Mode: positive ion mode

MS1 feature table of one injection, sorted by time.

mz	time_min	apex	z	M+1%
188.919	6.01	1.3e4	-	-
318.878	6.01	1.1e4	-	-
231.907	6.01	8.2e3	-	-
273.956	6.01	5.2e3	-	-
77.038	6.01	5.1e3	-	-
603.293	6.02	1.0e4	-	-
330.126	6.02	8.1e3	2	46
659.248	6.02	6.3e3	1	40
643.280	6.02	5.7e3	-	-
604.293	6.02	3.0e4	1	28
291.646	6.02	2.7e4	2	32
459.355	6.02	1.8e4	1	24
321.623	6.02	1.4e4	-	-
271.660	6.02	1.3e4	2	41
566.322	6.02	1.2e4	1	25
322.128	6.02	5.5e3	-	-
539.315	6.02	5.4e3	2	62
558.293	6.02	5.2e3	1	23
628.295	6.02	4.7e3	1	32
621.285	6.03	9.5e3	1	25
279.092	6.03	9.4e3	-	-
313.634	6.03	6.4e3	2	45
483.249	6.03	4.2e3	-	-
327.079	6.03	4.9e3	1	23
370.355	6.04	5.5e3	-	-
436.282	6.04	9.8e3	-	-
472.341	6.05	1.9e4	1	28
282.903	6.06	4.0e3	-	-
236.999	6.06	4.2e3	-	-
272.936	6.07	7.4e3	-	-
272.933	6.08	7.2e3	-	-
330.336	6.09	1.8e4	1	20
386.326	6.10	2.7e4	1	24
237.002	6.10	4.8e3	-	-
448.343	6.10	3.9e4	1	26
466.293	6.11	1.0e4	1	28
346.331	6.12	5.7e3	1	19
332.332	6.12	4.9e3	1	28
229.141	6.12	4.7e3	-	-
235.169	6.12	1.3e4	1	19
